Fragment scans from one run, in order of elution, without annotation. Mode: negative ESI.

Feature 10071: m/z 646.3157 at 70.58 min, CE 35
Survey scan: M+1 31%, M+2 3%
210.0686:3 211.9256:1 254.0739:18 255.1529:12 256.1269:2 272.1249:100 273.1224:44 274.1797:16 306.0547:1 307.1907:3 308.0825:6 360.2844:2 373.3979:6 374.3521:18 375.3833:17 519.2277:1 581.2605:1 605.1013:1 630.0233:4

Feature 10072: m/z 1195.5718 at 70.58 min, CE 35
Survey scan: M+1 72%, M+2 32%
618.2570:22 679.6403:75 870.3962:42 1036.2529:89 1111.1570:28 1128.0050:57 1152.5710:48 1178.3926:100

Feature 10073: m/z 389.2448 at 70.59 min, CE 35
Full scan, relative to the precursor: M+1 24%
126.9794:9 127.9173:3 138.0248:3 145.0827:100 147.0492:5 162.0758:5 187.1603:11 205.2382:6 219.1025:3 235.1022:7 261.3036:4 273.2684:4 275.0723:6 282.0625:4 287.3138:3 289.2201:11 301.3480:10 306.3322:9 309.0195:3 314.8496:6 325.2137:11 343.2303:20 346.6703:7 355.0587:3 360.9398:7 371.3000:93 372.3706:22 373.4516:12

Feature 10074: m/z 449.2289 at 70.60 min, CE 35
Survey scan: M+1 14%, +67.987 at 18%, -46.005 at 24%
198.8513:1 223.0237:2 225.0953:13 226.1093:9 240.1937:15 241.0804:100 275.2998:2 302.1114:1 351.0805:2 370.2569:1 371.3120:2 373.3238:9 377.1669:2 385.3049:3 387.3835:9 390.2741:2 403.2839:5 405.3515:71 413.1861:5 414.1729:2 417.3300:93 431.3083:8 432.2284:2

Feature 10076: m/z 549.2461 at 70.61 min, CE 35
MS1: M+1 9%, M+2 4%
210.2131:7 236.1334:5 254.0866:60 255.1888:35 272.0539:8 273.0835:5 288.0949:58 289.1677:33 306.0974:100 307.1354:54 340.1638:6 341.0844:6 382.3137:7 383.3558:5 386.4523:4 420.4145:4 452.3253:5 453.2545:12 470.3127:8 471.3630:21 496.2786:9 497.3008:16 504.2766:9 505.3151:21 514.2590:12 515.3304:26 530.2012:8 531.2155:17

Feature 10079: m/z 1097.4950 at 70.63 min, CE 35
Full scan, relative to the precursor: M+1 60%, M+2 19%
453.1481:90 473.3757:35 545.3472:37 614.3660:97 839.2410:35 839.8463:100 882.9918:27 940.7162:27 1007.8855:88 1009.2266:15 1025.2271:23 1053.5419:33 1067.1084:27 1075.0071:12 1079.0472:51 1079.8301:59

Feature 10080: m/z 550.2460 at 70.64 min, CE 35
179.0442:5 212.2054:4 219.7944:4 254.1420:20 255.0086:6 256.1633:9 272.2526:14 288.1140:9 289.1882:10 290.2250:38 306.0894:16 307.2157:33 308.1751:51 342.2833:13 384.4138:4 453.7478:8 454.4289:11 470.3640:17 472.4448:5 496.3908:7 498.3738:8 504.3172:4 506.3831:23 514.0844:34 515.2948:6 516.3761:100 518.0903:7 532.3152:13

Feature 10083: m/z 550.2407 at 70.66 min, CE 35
219.7999:5 254.0932:18 255.1834:11 256.1299:8 274.1966:2 277.2613:4 280.0876:3 288.0473:7 289.9537:30 306.2384:12 307.1606:21 308.1158:27 342.2579:5 350.2439:3 383.4728:2 438.3084:2 441.4501:3 454.2985:15 472.3901:3 496.3842:3 498.3912:9 505.3853:3 506.4050:13 508.9885:4 514.2577:7 516.2592:100 518.3345:6 532.2620:17

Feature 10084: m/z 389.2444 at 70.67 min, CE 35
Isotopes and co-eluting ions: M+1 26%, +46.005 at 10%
127.9416:2 137.9942:3 145.0151:32 159.0438:3 190.9532:3 195.1051:3 247.2427:3 253.2758:2 275.1651:2 281.0946:2 289.1137:2 290.3560:2 293.0023:2 311.3578:4 318.2101:2 325.1895:9 329.1334:7 341.0931:4 343.2241:31 345.1736:28 346.3694:2 353.3021:5 357.2246:4 360.9882:7 368.3481:3 371.2589:100 372.4175:17 373.3960:9

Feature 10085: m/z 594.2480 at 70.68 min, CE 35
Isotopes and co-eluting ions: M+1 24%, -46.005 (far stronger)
516.4293:23 518.3176:10 533.6484:1 550.2136:100 550.8536:2 560.2285:1 561.5759:2 562.5058:3 566.2927:1 576.4000:1

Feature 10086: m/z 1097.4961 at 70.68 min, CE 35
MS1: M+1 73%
595.2208:25 741.7837:41 789.4639:18 824.1927:51 891.5656:29 919.3815:29 1061.4913:16 1079.6333:100

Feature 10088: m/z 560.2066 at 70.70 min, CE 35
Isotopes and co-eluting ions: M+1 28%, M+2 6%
168.9534:4 253.0334:1 312.3445:1 330.2233:2 338.1059:1 346.3199:4 356.2454:3 363.3267:2 372.3979:3 390.1891:9 407.3228:4 416.3409:2 420.2474:5 433.2798:2 438.2447:8 441.2687:2 454.3409:3 464.2897:7 473.4227:2 482.3244:34 498.3273:18 508.3513:2 509.3799:1 514.2779:1 516.3045:48 524.3826:2 526.3663:7 542.1874:100

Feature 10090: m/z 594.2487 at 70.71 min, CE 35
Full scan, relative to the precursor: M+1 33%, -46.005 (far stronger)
484.2346:2 516.3063:15 518.4417:8 550.3110:100 576.2064:1

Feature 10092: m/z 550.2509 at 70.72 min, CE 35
210.1183:4 219.9034:6 242.0904:2 254.0935:17 255.1666:2 272.1949:4 289.2021:7 290.0450:11 306.2025:8 307.1355:8 308.1195:13 316.3437:2 340.1788:2 420.4336:3 454.1813:13 470.5434:3 472.3669:3 488.1857:2 496.4962:2 498.5549:4 503.7754:2 506.1495:10 513.9539:5 514.5701:3 516.2720:100 518.3157:2 531.5802:2 532.5169:8

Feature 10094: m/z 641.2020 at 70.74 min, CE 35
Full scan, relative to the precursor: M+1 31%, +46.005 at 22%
313.2146:7 433.1434:1 485.2529:1 503.3354:100 505.0760:3 545.3263:2 623.3361:2

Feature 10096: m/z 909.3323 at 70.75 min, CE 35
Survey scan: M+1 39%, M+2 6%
537.3580:4 577.3347:1 683.4098:5 697.4666:2 699.5257:2 701.1669:1 713.3925:100 727.5238:2 733.3755:4 767.2579:11 861.4270:7 873.2532:2 891.1285:4

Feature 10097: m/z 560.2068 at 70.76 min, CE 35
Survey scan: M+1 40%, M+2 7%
168.9166:4 238.2932:2 254.0480:2 275.8533:2 316.0338:2 356.3542:2 372.2828:5 379.3012:2 381.4169:2 389.3463:2 390.1694:14 397.3002:2 400.1583:2 416.1854:2 423.3097:3 429.0859:3 438.4138:8 454.3898:2 464.3869:7 467.2054:2 482.3884:50 498.2803:20 508.4453:5 514.1904:7 516.3571:58 524.1890:3 526.4548:4 542.2031:100

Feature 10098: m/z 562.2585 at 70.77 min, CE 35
245.0760:6 268.0466:11 269.1002:100 302.1350:5 306.1863:5 320.1281:15 354.1877:9 365.1750:4 388.2680:3 396.3005:4 413.0220:3 424.3048:3 431.1936:15 441.1588:6 443.0486:6 453.2799:8 466.4888:11 474.2187:6 484.3369:7 497.9560:3 500.1370:3 508.3578:5 510.4505:23 516.3837:9 518.3718:39 526.2715:4 528.2839:42 544.2809:69

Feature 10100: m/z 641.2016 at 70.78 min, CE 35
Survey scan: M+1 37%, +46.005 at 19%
313.2084:6 461.1913:1 485.3046:2 503.2391:100 505.0892:4 521.2208:2 545.3356:2 596.6142:1 623.1343:1

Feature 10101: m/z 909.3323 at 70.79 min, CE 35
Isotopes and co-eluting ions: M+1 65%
537.1452:1 683.3944:2 701.4971:1 713.3187:100 727.3782:2 767.3649:10 861.4147:11 873.4827:1 891.2983:5

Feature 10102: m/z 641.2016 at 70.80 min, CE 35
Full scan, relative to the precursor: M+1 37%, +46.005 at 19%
313.2275:2 314.2278:5 433.6599:1 478.5450:2 485.0386:1 503.2412:33 504.3173:100 505.9959:3 522.2781:3 526.6353:1 546.3745:2 597.8375:2 624.3730:3

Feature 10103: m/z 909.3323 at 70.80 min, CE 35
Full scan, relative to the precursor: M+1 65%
591.4758:2 683.3801:3 684.4266:2 697.3798:1 711.6561:2 713.3597:69 714.3935:100 727.4977:2 728.4778:2 750.9368:1 767.4233:6 768.3803:8 861.6530:3 862.5120:5 873.4672:1 874.4910:2 891.3856:4 892.3282:3

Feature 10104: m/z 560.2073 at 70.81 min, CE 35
251.0511:2 287.1216:3 295.2592:3 303.9038:3 336.0955:2 341.7118:3 346.3152:3 370.3585:3 371.9687:7 390.3799:9 397.2424:5 404.4808:3 407.4670:2 411.2479:3 429.4280:4 438.3306:4 441.2394:4 457.2215:3 459.2224:3 464.2555:8 473.1590:3 482.3165:31 498.2654:17 507.9003:3 514.3330:8 516.3456:39 526.3624:3 542.2984:100

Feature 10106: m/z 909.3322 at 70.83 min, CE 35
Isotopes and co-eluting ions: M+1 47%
713.3390:100 727.4757:2 767.2916:8 861.4241:10 873.3623:1 891.3775:5

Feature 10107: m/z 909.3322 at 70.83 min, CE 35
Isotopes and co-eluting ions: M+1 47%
589.3342:1 683.4064:2 684.5176:2 702.1365:1 713.2894:78 714.3641:100 727.4473:2 728.4753:2 733.3738:1 734.5213:1 767.4602:7 768.4223:13 861.4503:4 862.5027:12 874.4064:1 891.2925:3 892.3005:8

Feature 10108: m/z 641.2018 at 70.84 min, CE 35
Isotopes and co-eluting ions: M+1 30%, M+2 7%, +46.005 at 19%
313.2433:10 314.1966:8 486.2626:2 503.3915:48 504.2626:100 505.2716:2 506.1210:2 521.1281:3 522.1613:3 545.4769:2 546.1210:2 623.4030:3 624.3326:3 627.8939:1

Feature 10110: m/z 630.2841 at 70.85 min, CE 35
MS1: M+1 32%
178.8265:5 206.0315:4 210.2108:4 236.1625:3 254.1764:22 272.0650:100 288.3023:3 357.3713:20 359.3376:2 359.9976:4 388.2235:2 432.3698:7 433.2396:4 434.1968:3 445.1621:3 476.3002:19 477.2318:17 478.1995:5 479.5237:3 540.6271:3 553.2811:3 584.2392:12 585.3443:4 586.4379:3 592.4882:3 603.6049:3 611.3558:5 612.2825:5

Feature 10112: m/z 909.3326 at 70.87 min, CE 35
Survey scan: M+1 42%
683.4799:1 699.4758:1 713.3350:100 714.3753:79 727.2309:2 728.3550:1 767.3292:8 768.3611:5 861.4172:8 862.3897:7 873.4857:2 891.2442:5 892.1583:4

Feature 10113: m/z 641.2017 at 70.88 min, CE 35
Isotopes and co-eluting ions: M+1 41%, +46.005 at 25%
313.2266:2 314.2086:3 433.5023:3 434.4102:2 460.2556:2 503.2858:38 504.2342:100 504.9433:1 506.0353:2 521.1443:3 522.1210:5 578.7967:1 624.2979:5

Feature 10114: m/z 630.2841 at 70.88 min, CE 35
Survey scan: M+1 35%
179.1082:2 210.1751:4 254.0973:19 272.1949:100 304.1766:1 305.9671:5 308.2912:4 357.2032:14 372.2181:1 389.1888:3 434.4005:1 476.1892:11 478.2218:9 479.4673:3 501.1439:2 538.2657:2 542.4887:2 553.2296:2 568.5753:3 570.5267:2 584.3747:5 585.1091:6 586.1572:5 594.2960:2 597.7101:1 612.3174:4

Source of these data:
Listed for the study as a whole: Petroselinum crispum, blank sample
MS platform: LTQ-FT (Thermo Fisher Scientific)
This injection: tissue: root; treatment: cultivation shelf grown; organism: Petroselinum crispum
Title: LC-MS analysis of parsley
